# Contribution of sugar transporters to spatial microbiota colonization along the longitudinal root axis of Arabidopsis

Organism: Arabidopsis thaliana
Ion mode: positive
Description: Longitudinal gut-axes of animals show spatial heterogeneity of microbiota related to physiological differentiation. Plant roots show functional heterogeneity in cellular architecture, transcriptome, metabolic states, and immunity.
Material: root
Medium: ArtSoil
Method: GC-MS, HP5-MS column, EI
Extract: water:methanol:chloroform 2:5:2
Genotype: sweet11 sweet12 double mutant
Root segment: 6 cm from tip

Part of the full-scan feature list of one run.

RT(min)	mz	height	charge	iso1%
15.64	145.1	1.4e5	1	14
15.64	328.3	5.3e4	1	28
15.64	201.1	5.0e4	1	18
15.64	285.2	3.2e4	1	24
15.64	269.2	2.8e4	1	24
15.64	83.1	2.1e4	-	-
15.64	95.1	2.0e4	-	-
15.64	187.1	1.9e4	-	-
15.64	159.0	1.8e4	1	18
15.64	185.1	1.8e4	1	17
15.64	243.1	1.7e4	1	23
15.64	143.0	1.7e4	-	-
15.64	81.1	1.6e4	-	-
15.64	229.1	1.3e4	-	-
15.64	171.1	1.2e4	1	20
15.64	257.2	1.1e4	-	-
15.64	72.1	1.1e4	-	-
15.64	105.0	1.0e4	-	-
15.64	71.1	1.0e4	-	-
15.64	271.1	9.6e3	1	30
15.64	361.2	1.3e4	1	34
15.70	117.0	1.4e4	-	-
15.70	282.2	2.0e4	1	23
15.94	259.1	1.9e4	1	21
15.94	189.0	1.2e4	-	-
16.00	258.1	1.2e5	1	22
16.00	159.0	4.2e4	1	17
16.00	243.1	3.4e4	1	21
16.08	322.1	1.7e4	1	31
16.09	205.1	3.4e4	-	-
16.09	319.1	2.1e4	1	32
16.09	103.0	2.9e4	1	11
16.09	307.1	1.1e4	-	-
16.10	129.0	2.0e4	-	-
16.10	217.1	1.2e5	-	-
16.10	73.1	1.1e5	1	10
16.10	218.1	3.2e4	-	-
16.10	219.1	1.4e4	-	-
16.10	189.0	1.2e4	1	24
16.10	117.0	1.2e4	1	16
16.10	149.0	1.1e4	-	-
16.10	133.0	1.1e4	-	-
16.11	361.2	8.4e4	1	30
16.11	204.1	5.2e4	-	-
16.11	169.0	1.8e4	1	17
16.11	271.1	1.8e4	1	26
16.11	191.1	1.6e4	1	23
16.11	243.1	1.5e4	1	29
16.24	73.1	8.8e4	1	10
16.24	204.1	3.3e4	1	25
16.24	133.0	1.5e4	-	-
16.24	103.0	1.4e4	1	11
16.24	305.1	1.5e5	1	30
16.24	217.1	1.4e5	1	22
16.24	318.2	8.0e4	-	-
16.24	191.1	7.4e4	1	20
16.24	265.1	3.5e4	1	24
16.24	319.1	3.5e4	-	-
16.24	129.0	1.6e4	1	18
16.24	432.2	1.5e4	-	-
16.24	320.1	1.5e4	-	-
16.24	367.2	1.4e4	1	34
16.24	221.1	1.4e4	1	23
16.24	433.2	1.3e4	1	46
16.24	291.1	1.1e4	1	33
16.24	149.0	1.1e4	1	15
16.26	355.1	1.1e4	1	34
16.27	232.1	1.1e4	1	26
16.29	131.0	9.5e3	-	-
16.44	327.3	1.1e4	1	25
16.91	314.3	1.3e4	1	28
16.97	333.1	1.4e4	1	32
16.99	357.2	3.5e4	1	35
17.05	117.0	4.4e5	1	10
17.05	132.0	2.5e5	-	-
17.05	73.1	2.3e5	1	11
17.05	129.0	1.8e5	1	13
17.05	75.0	1.8e5	1	8
17.05	145.1	1.8e5	1	13
17.05	201.1	6.4e4	-	-
17.05	131.0	6.3e4	-	-
17.05	133.0	5.5e4	-	-
17.05	313.2	3.7e4	1	27
17.05	69.1	3.3e4	-	-
17.05	97.1	2.4e4	-	-
17.05	83.1	2.3e4	-	-
17.05	116.1	2.3e4	-	-
17.05	187.1	2.2e4	-	-
17.05	257.2	2.2e4	1	23
17.05	185.1	2.1e4	1	17
17.05	95.1	2.0e4	-	-
17.05	159.1	1.9e4	1	16
17.05	98.1	1.8e4	-	-
17.05	81.1	1.8e4	-	-
17.05	143.0	1.6e4	-	-
17.05	134.0	1.5e4	-	-
17.05	111.1	1.4e4	-	-
17.05	243.1	1.4e4	-	-
17.05	171.1	1.3e4	1	16
17.05	71.1	1.3e4	-	-
17.05	67.1	1.3e4	-	-
17.05	271.2	1.0e4	1	25
17.05	72.1	9.9e3	-	-
17.05	84.1	9.9e3	-	-
17.05	85.1	9.4e3	-	-
17.06	341.3	5.7e5	1	28
17.06	356.3	7.6e4	1	30
17.06	297.3	3.3e4	1	24
17.08	202.1	2.1e4	-	-
17.09	227.0	1.7e4	1	24
17.09	299.0	2.0e4	-	-
17.09	315.1	1.3e4	1	29
17.09	211.0	1.2e4	1	17
17.12	414.2	7.9e4	1	36
17.12	242.1	2.5e4	-	-
17.12	156.1	1.7e4	-	-
17.12	183.1	1.2e4	1	22
17.12	128.1	1.2e4	-	-
17.12	325.1	1.1e4	1	36
17.20	333.1	1.7e4	1	37
17.29	355.1	1.0e4	1	39
17.29	429.1	9.6e3	-	-
17.38	218.1	1.2e4	1	22
17.92	299.0	1.3e4	1	24
17.92	387.1	1.2e4	1	33
18.23	73.1	3.1e4	1	11
18.24	221.1	2.9e4	1	26
18.24	281.0	2.7e4	-	-
18.24	355.1	2.5e4	1	37
18.24	429.1	2.2e4	1	43
18.24	295.1	9.6e3	1	30
18.24	503.2	1.1e4	1	50
18.56	318.1	1.2e4	1	31
19.01	204.1	1.6e4	-	-
19.04	217.1	1.2e4	-	-
19.10	361.2	1.3e4	1	33
19.10	217.1	1.1e4	-	-
19.12	73.1	2.7e4	1	12
19.13	355.1	3.2e4	1	40
19.13	281.0	2.6e4	1	27
19.13	221.1	2.6e4	1	24
19.13	429.1	1.5e4	1	40
19.51	186.1	2.0e4	1	15
19.96	73.1	1.8e5	1	9
19.96	147.0	1.3e5	1	16
19.96	103.0	4.9e4	1	11
19.96	129.0	4.3e4	1	15
19.96	117.0	1.2e4	1	17
19.96	257.1	1.2e4	1	26
19.96	157.0	1.1e4	1	18
19.96	361.2	5.8e5	1	33
19.96	217.1	2.0e5	1	24
19.96	437.2	9.2e4	1	41
19.96	271.1	7.7e4	1	27
19.96	169.0	6.4e4	1	16
19.96	221.1	5.0e4	1	23
19.96	243.1	4.5e4	1	22
19.96	451.2	3.7e4	1	42
19.96	281.0	3.7e4	1	30
19.96	191.1	3.7e4	1	17
19.96	319.1	3.5e4	-	-
19.96	204.1	2.3e4	-	-
19.96	331.1	1.8e4	1	34
19.96	205.1	1.8e4	-	-
19.96	133.0	1.6e4	1	18
19.96	189.0	1.6e4	-	-
19.96	230.1	1.6e4	-	-
19.96	320.1	1.4e4	-	-
19.96	229.1	1.3e4	-	-
19.96	231.1	1.2e4	-	-
19.96	341.0	1.1e4	1	37
19.96	355.1	5.3e4	1	39
19.96	429.1	4.0e4	1	44
19.96	295.1	1.3e4	-	-
19.96	431.1	1.2e4	1	30
19.96	503.2	9.8e3	1	49
20.01	239.2	1.0e4	1	21
20.11	239.2	1.7e4	1	17
20.57	185.1	3.5e4	1	12
20.57	112.1	9.8e3	-	-
20.66	204.1	1.3e4	-	-
20.67	361.2	9.5e3	1	36
20.74	355.1	5.0e4	1	36
20.74	221.1	4.9e4	1	25
20.74	281.0	4.5e4	1	28
20.74	73.1	3.9e4	1	11
20.74	295.1	1.6e4	1	32
20.74	429.1	4.2e4	1	41
20.74	503.1	1.5e4	1	50
20.74	341.0	1.3e4	1	36
20.74	431.1	1.3e4	1	27
21.12	267.2	1.8e4	1	22
21.12	201.1	9.8e3	1	25
21.19	201.1	1.1e4	1	18
21.19	341.2	9.7e3	1	25
21.20	267.2	2.0e4	1	23
21.21	148.0	1.6e4	-	-
21.40	204.1	2.1e4	1	25
21.40	239.1	1.1e4	1	20
21.46	73.1	4.1e4	-	-
21.47	355.1	5.7e4	1	36
21.47	221.1	5.4e4	1	24
21.47	281.0	5.2e4	1	27
21.47	429.1	3.7e4	1	46
21.47	295.1	1.7e4	-	-
21.47	503.1	1.5e4	1	52
21.47	341.0	1.5e4	1	36
21.61	204.1	3.4e4	1	25
21.62	217.1	1.6e4	-	-
21.94	169.0	1.1e4	1	18
21.95	324.1	3.2e4	1	33
21.95	217.1	2.9e4	-	-
21.95	361.2	2.9e4	1	32
21.95	129.0	1.1e4	1	17
21.95	271.1	9.6e3	1	29
21.95	243.1	9.4e3	1	29
21.99	204.1	7.4e4	1	22
22.08	221.1	9.5e4	1	24
22.15	223.0	1.3e4	-	-
22.15	355.1	9.5e4	1	35
22.15	281.0	7.8e4	1	30
22.15	429.1	6.6e4	1	43
22.15	73.1	5.8e4	1	11
22.15	295.1	3.5e4	1	30
22.15	503.2	2.4e4	1	47
22.15	341.0	2.4e4	-	-
22.15	431.1	2.0e4	1	33
22.15	267.0	1.3e4	-	-
22.15	401.0	9.4e3	1	37
22.15	369.1	1.8e4	1	39
22.15	148.0	1.4e4	-	-
22.15	327.0	1.1e4	1	30
22.15	505.1	9.4e3	1	35
22.18	361.2	2.8e4	1	32
22.18	217.1	1.8e4	-	-
22.87	355.1	4.0e4	1	35
22.87	295.1	1.5e4	1	29
22.87	341.0	1.3e4	1	31
22.88	281.0	4.6e4	1	30
22.88	221.1	4.1e4	1	25
22.88	429.1	2.9e4	1	42
22.88	503.1	1.0e4	1	54
23.06	297.1	1.0e4	1	30
23.32	129.0	9.4e3	-	-
23.52	83.1	1.4e4	-	-
23.52	255.1	1.1e4	1	25
23.52	129.1	1.1e4	-	-
23.67	393.2	1.4e4	1	42
23.68	217.1	1.7e4	-	-
23.70	341.0	1.1e4	1	36
23.70	221.1	3.0e4	1	23
23.70	355.1	2.8e4	1	36
23.70	429.1	1.9e4	1	45
23.71	295.1	1.0e4	1	34
23.92	129.1	5.7e4	-	-
23.92	121.1	2.0e4	-	-
23.92	95.1	1.9e4	-	-
23.92	119.1	1.8e4	-	-
23.92	107.1	1.6e4	-	-
23.92	161.1	1.5e4	-	-
23.92	135.1	1.5e4	1	18
23.92	105.1	1.4e4	-	-
23.92	149.1	1.2e4	-	-
23.92	69.1	1.1e4	-	-
23.92	160.1	1.1e4	-	-
23.92	120.1	1.0e4	-	-
23.92	93.1	1.0e4	-	-
23.92	71.1	9.6e3	-	-
23.92	396.4	5.8e4	1	33
23.92	357.4	5.6e4	1	27
23.92	486.5	2.5e4	1	42
23.92	381.4	2.4e4	1	32
23.92	133.0	2.0e4	-	-
23.92	145.1	2.0e4	-	-
23.92	255.2	1.8e4	1	27
23.92	81.1	1.6e4	-	-
23.92	159.1	1.6e4	-	-
23.92	356.4	1.5e4	-	-
23.92	109.1	1.4e4	-	-
23.92	163.1	1.3e4	1	21
23.92	275.3	1.1e4	1	24
23.92	143.1	1.1e4	-	-
23.92	85.1	1.1e4	1	10
23.92	130.1	1.1e4	-	-
23.93	131.1	1.3e4	-	-
24.37	281.0	4.3e4	1	30
24.38	221.1	4.5e4	1	24
24.38	355.1	3.4e4	1	36
24.39	429.1	2.2e4	-	-
24.40	295.1	1.5e4	-	-
24.40	430.1	1.0e4	-	-
24.42	341.0	1.3e4	-	-
24.67	221.1	2.5e4	1	25
24.67	355.1	2.3e4	1	34
24.67	429.1	1.4e4	1	44
24.68	217.1	1.3e4	-	-
24.68	361.2	1.6e4	-	-
25.84	221.1	1.5e4	1	24
25.84	355.1	1.3e4	1	40
25.85	429.1	9.5e3	1	42
